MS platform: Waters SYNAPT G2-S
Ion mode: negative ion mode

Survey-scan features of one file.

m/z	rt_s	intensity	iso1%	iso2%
187.008	175	4.2e6	-	-
107.050	175	2.6e5	-	-
283.082	175	2.7e4	-	-
527.249	175	1.6e4	-	-
173.082	175	1.2e4	-	-
495.224	179	1.5e5	-	-
273.008	179	1.1e5	-	-
195.066	179	9.5e4	-	-
193.051	179	2.9e4	-	-
557.260	179	2.4e4	31	-
523.203	179	6.9e3	-	-
218.997	179	5.4e3	-	-
203.002	182	1.0e5	8	-
373.114	182	6.3e4	-	-
395.096	182	2.4e4	-	-
255.135	182	2.0e4	-	-
145.062	182	1.0e4	-	-
385.113	182	8.1e3	-	-
547.146	182	6.7e3	-	-
415.180	182	3.8e3	-	-
375.129	187	4.9e4	-	-
345.155	187	2.9e4	-	-
283.028	187	2.0e4	-	-
333.156	187	1.3e4	-	-
459.150	187	1.3e4	22	-
275.023	187	1.2e4	-	-
383.099	187	1.1e4	-	-
397.112	187	1.1e4	18	-
215.092	187	1.1e4	-	-
403.197	187	9.6e3	-	-
237.075	187	7.2e3	-	-
171.103	187	7.0e3	-	-
331.122	187	3.9e3	-	-
439.161	191	4.0e4	-	-
185.082	191	1.3e4	-	-
281.106	191	1.2e4	-	-
403.160	191	9.2e3	-	-
431.227	191	7.5e3	20	-
439.124	191	7.0e3	-	-
437.109	191	6.9e3	-	-
443.156	191	6.4e3	-	-
445.172	191	5.7e3	20	-
207.065	191	5.6e3	-	-
369.083	191	5.1e3	-	-
289.038	191	4.0e3	-	-
241.108	191	3.9e3	-	-
429.138	191	3.7e3	-	-
401.144	195	3.6e4	20	-
359.134	195	3.6e4	18	-
381.118	195	3.3e4	-	-
379.176	195	3.1e4	24	-
421.113	195	2.5e4	-	-
267.135	195	2.0e4	-	-
212.002	195	1.4e4	-	-
383.134	195	1.3e4	21	-
497.239	195	1.1e4	-	-
372.112	195	7.0e3	-	-
349.150	195	6.3e3	-	-
162.023	195	4.8e3	-	-
341.124	199	1.7e4	-	-
429.212	199	1.4e4	22	-
287.150	199	1.4e4	-	-
211.061	199	1.2e4	-	-
201.113	199	8.1e3	-	-
369.119	199	7.8e3	-	-
221.046	199	5.9e3	-	-
249.076	199	5.6e3	-	-
183.103	199	5.1e3	-	-
525.234	199	5.0e3	-	-
233.043	199	4.9e3	-	-
297.044	199	4.9e3	-	-
451.124	199	3.5e3	-	-
363.165	204	5.5e5	14	-
204.066	204	1.3e5	-	-
345.155	204	5.0e4	17	-
431.153	204	2.0e4	-	-
371.098	204	7.5e3	-	-
195.066	204	7.0e3	-	-
259.028	204	5.3e3	-	-
245.139	204	4.8e3	-	-
335.171	204	3.4e3	-	-
459.150	207	4.7e4	-	-
449.202	207	3.7e4	23	-
481.132	207	1.4e4	-	-
447.223	207	6.5e3	24	-
471.184	207	6.4e3	-	-
357.119	207	6.2e3	-	-
283.119	207	4.0e3	-	-
453.176	207	3.4e3	-	-
185.118	207	3.2e3	-	-
361.150	211	4.8e4	16	-
477.175	211	1.2e4	-	-
393.155	211	1.0e4	37	-
409.186	211	9.4e3	-	-
141.092	211	9.4e3	-	-
135.045	211	7.7e3	-	-
207.064	211	6.0e3	-	-
385.168	211	3.8e3	-	-
347.171	216	7.9e4	15	-
197.082	216	4.5e4	-	-
219.064	216	2.6e4	-	-
248.096	216	1.6e4	-	-
153.092	216	1.3e4	-	-
425.181	216	1.2e4	23	-
411.202	216	1.0e4	-	-
385.186	216	6.5e3	-	-
185.082	216	4.0e3	-	-
265.107	219	9.4e3	-	-
383.097	219	4.5e3	-	-
313.093	224	3.6e4	-	-
193.035	224	1.5e4	-	-
243.124	224	1.3e4	-	-
333.134	224	1.0e4	26	-
273.007	224	7.1e3	-	-
469.133	224	6.2e3	-	-
203.071	224	5.9e3	-	-
381.118	224	4.8e3	-	-
343.140	228	1.5e4	17	-
325.093	228	9.6e3	-	-
415.158	228	7.2e3	-	-
385.149	228	6.0e3	-	-
367.103	228	5.0e3	-	-
491.195	228	4.2e3	-	-
495.223	228	3.4e3	-	-
459.151	232	1.6e5	18	-
385.169	232	8.1e4	-	-
481.132	232	4.9e4	20	3
283.119	232	1.5e4	-	-
473.130	232	7.3e3	27	15
387.167	232	5.8e3	-	-
403.123	232	5.3e3	-	-
549.119	232	4.9e3	-	-
201.113	236	9.5e3	-	-
245.139	236	7.8e3	-	-
377.160	236	5.8e3	-	-
289.165	236	5.7e3	-	-
453.140	236	5.5e3	28	-
247.155	236	5.1e3	-	-
204.067	239	4.6e5	-	-
389.218	239	4.8e4	-	-
425.145	239	4.0e4	-	-
363.166	239	2.2e4	15	-
359.135	239	1.3e4	-	-
457.135	239	9.5e3	23	-
555.243	239	7.4e3	-	-
267.123	239	6.9e3	16	-
183.103	239	6.5e3	-	-
377.145	239	6.2e3	-	-
355.104	239	5.2e3	-	-
360.145	239	4.6e3	-	-
479.116	239	3.5e3	-	-
217.018	244	4.4e4	-	-
137.061	244	5.2e3	-	-
397.114	244	3.8e3	-	-
387.075	244	3.3e3	-	-
447.093	248	1.7e5	20	-
383.171	248	2.1e4	-	-
287.150	248	6.5e3	-	-
305.106	253	1.3e5	12	-
393.192	253	3.8e4	23	-
407.171	253	3.8e4	-	-
429.153	253	5.2e3	-	-
265.107	253	4.6e3	-	-
187.098	256	1.2e5	-	-
209.080	256	5.2e4	-	-
125.097	256	2.1e4	-	-
449.202	256	7.4e3	-	-
447.187	256	6.0e3	-	-
401.145	256	5.3e3	-	-
277.067	256	5.0e3	-	-
532.149	256	4.2e3	-	-
241.108	256	3.6e3	-	-
341.124	261	1.2e5	-	-
485.166	261	7.4e4	21	5
427.197	261	2.1e4	24	-
507.149	261	1.4e4	-	-
409.112	261	7.8e3	-	-
443.156	261	7.5e3	19	-
411.203	264	2.6e4	26	-
497.239	264	2.3e4	-	-
396.112	264	1.2e4	-	-
373.151	264	4.7e3	-	-
481.244	264	4.4e3	31	-
479.190	264	4.1e3	-	-
431.192	264	3.6e3	30	-
379.176	264	3.5e3	21	-
393.192	268	1.7e4	22	-
243.124	268	7.2e3	-	-
307.104	268	4.9e3	-	-
364.050	268	3.5e3	-	-
387.185	268	3.2e3	-	-
269.150	273	1.1e6	12	1
495.223	273	1.4e5	-	-
337.138	273	3.2e4	-	-
361.150	273	2.4e4	15	-
145.062	273	1.7e4	-	-
399.129	273	1.5e4	-	-
563.209	273	1.2e4	-	-
381.190	273	6.9e3	-	-
403.197	273	5.1e3	-	-
389.145	273	4.0e3	-	-
375.166	273	3.6e3	21	-
345.155	276	2.0e6	14	3
691.317	276	1.8e5	-	-
713.299	276	1.6e5	30	-
405.176	276	1.1e5	18	-
413.142	276	6.1e4	16	-
485.165	276	3.3e4	-	-
445.078	276	5.4e3	-	-
541.265	276	5.0e3	-	-
507.112	276	4.6e3	-	-
444.072	276	3.7e3	-	-
429.111	276	3.3e3	-	-
347.171	281	2.1e5	14	-
385.186	281	2.5e4	21	-
415.158	281	1.9e4	-	-
425.145	281	1.5e4	-	-
401.144	281	5.7e3	-	-
385.150	281	5.4e3	19	-
327.108	281	5.3e3	-	-
445.207	281	5.2e3	-	-
245.140	281	4.6e3	-	-
383.153	285	2.1e4	-	-
427.158	285	1.4e4	22	48
295.119	285	7.7e3	-	-
217.018	285	4.5e3	-	-
185.118	285	3.7e3	-	-
231.124	285	3.2e3	-	-
319.191	289	9.5e4	17	-
407.171	289	2.7e4	22	-
267.123	289	8.6e3	-	-
363.166	289	6.9e3	23	-
345.155	293	5.7e5	14	-
413.143	293	5.2e4	17	4
509.239	293	2.3e4	-	-
395.171	293	6.6e3	-	-
383.171	293	6.5e3	18	-
199.097	293	6.4e3	-	-
481.129	293	6.2e3	-	-
549.118	293	3.8e3	-	-
393.191	293	3.6e3	-	-
389.091	297	6.6e4	-	-
329.070	297	9.4e3	-	-
393.239	297	3.7e3	-	-
338.070	301	1.8e4	-	-
269.139	301	1.6e4	18	-
305.106	301	1.1e4	-	-
387.202	301	1.1e4	-	-
543.280	301	6.6e3	-	-
387.165	305	4.9e4	18	-
385.186	305	1.9e4	24	-
455.153	305	1.3e4	-	-
453.173	305	3.4e3	-	-
513.233	305	3.2e3	-	-
245.049	310	1.1e5	11	-
243.124	310	3.0e4	14	-
425.181	310	2.2e4	20	-
265.106	310	1.4e4	13	-
199.134	310	1.1e4	-	-
433.208	310	1.0e4	22	6
229.018	310	9.4e3	-	-
395.170	310	4.5e3	-	-
493.168	310	3.8e3	-	-
347.171	313	1.6e4	-	-
273.170	313	9.4e3	14	-
477.103	313	8.6e3	-	-
360.239	313	6.2e3	-	-
431.193	313	4.8e3	-	-
355.103	313	3.6e3	-	-
413.164	321	1.0e4	-	-
407.193	321	5.5e3	-	-
385.187	325	8.0e3	-	-
174.956	325	4.0e3	-	-
397.115	325	3.8e3	24	-
509.239	330	2.3e4	-	-
381.119	330	2.0e4	-	-
405.176	330	1.1e4	-	-
383.171	330	4.3e3	-	-
391.176	330	3.7e3	-	-
199.098	333	9.0e3	8	-
221.080	333	6.6e3	15	-
439.161	338	2.3e5	19	-
339.109	338	1.7e5	-	-
461.143	338	4.8e4	23	-
407.096	338	2.8e4	-	-
113.024	338	1.3e4	-	-
377.182	338	6.5e3	-	-
383.135	338	4.9e3	-	-
451.123	338	4.3e3	-	-
505.208	341	7.4e4	-	-
407.192	341	1.6e4	-	-
385.150	341	1.2e4	18	-
407.172	341	1.1e4	25	-
295.119	341	3.3e3	-	-
413.163	346	1.2e4	-	-
281.139	346	8.2e3	-	-
391.175	346	7.7e3	20	-
511.254	346	5.5e3	-	-
347.171	350	1.2e6	14	-
415.158	350	7.1e4	-	-
269.139	350	1.4e4	14	-
450.176	350	1.0e4	-	-
317.124	350	3.4e3	-	-
279.124	350	3.3e3	-	-
283.118	353	1.2e4	-	-
473.238	353	9.7e3	-	-
245.140	353	5.3e3	-	-
383.170	353	5.3e3	-	-
551.306	353	4.4e3	-	-
239.129	353	3.8e3	-	-
393.157	353	3.7e3	-	-
201.019	358	3.0e5	-	-
477.234	358	3.0e4	23	-
345.155	358	2.3e4	20	-
385.186	358	1.8e4	-	-
443.174	358	6.6e3	-	-
401.181	358	4.5e3	-	-
409.148	358	4.3e3	-	-
541.265	362	8.5e5	25	7
609.252	362	3.8e4	28	11
448.161	362	3.7e4	23	-
445.207	362	1.6e4	27	-
547.181	362	1.6e4	30	-
407.192	362	1.4e4	-	-
281.103	362	1.3e4	-	-
395.207	362	9.5e3	-	-
401.144	362	7.3e3	23	-
381.138	362	7.0e3	-	-
390.158	362	6.7e3	32	-
363.182	362	6.0e3	-	-
677.239	362	4.9e3	-	-
641.188	362	4.9e3	-	-
427.159	362	4.2e3	-	-
503.192	367	1.8e5	-	-
411.202	367	1.2e5	20	-
439.160	367	7.1e4	22	-
431.228	367	7.1e4	22	-
201.113	367	2.6e4	-	-
505.201	367	1.2e4	-	-
453.174	367	9.8e3	-	-
281.139	367	8.8e3	-	-
548.308	367	7.6e3	-	-
479.190	367	7.3e3	-	-
389.216	367	7.1e3	-	-
223.096	367	6.9e3	-	-
403.161	367	6.0e3	-	-
445.172	367	5.9e3	-	-
499.216	367	5.1e3	-	-
425.144	367	4.6e3	-	-
336.149	367	4.0e3	-	-
461.143	367	3.4e3	-	-
507.208	370	8.5e5	20	-
431.192	370	3.9e4	22	-
537.234	370	3.3e4	26	-
429.213	370	3.0e4	24	-
387.202	370	2.7e4	21	-
383.153	370	2.2e4	-	-
363.166	370	1.5e4	-	-
349.166	370	4.2e3	-	-
320.152	370	4.2e3	-	-
476.156	370	3.8e3	-	-
389.182	375	2.5e5	16	-
462.177	375	1.3e5	23	-
493.229	375	9.6e4	-	-
246.075	375	1.4e4	24	-
409.187	375	1.3e4	27	-
457.168	375	1.1e4	-	-
505.266	375	1.0e4	-	-
375.181	375	9.3e3	-	-
267.124	375	9.1e3	-	-
253.145	375	6.8e3	-	-
405.155	375	6.5e3	-	-
459.188	375	4.1e3	-	-
423.166	375	4.1e3	-	-
521.238	375	3.5e3	-	-
433.208	379	2.9e5	18	-
525.271	379	1.9e5	26	-
541.266	379	1.3e5	-	-
483.260	379	4.1e4	-	-
455.191	379	2.9e4	19	-
213.114	379	2.4e4	-	-
425.182	379	1.9e4	24	-
211.134	379	1.6e4	-	-
455.154	379	1.4e4	-	-
385.169	379	1.2e4	28	-
583.313	379	1.1e4	-	-
235.096	379	4.1e3	-	-
539.250	382	6.8e5	27	-
387.167	382	2.3e5	17	-
347.172	382	1.9e4	-	-
273.171	382	7.3e3	-	-
405.177	382	6.4e3	-	-
522.237	382	6.4e3	-	-
271.121	382	5.9e3	-	-
499.181	382	5.0e3	-	-
379.177	382	3.6e3	-	-
481.244	387	3.2e5	23	-
537.328	387	2.5e4	-	-
549.232	387	1.7e4	32	-
547.182	387	5.7e3	-	-
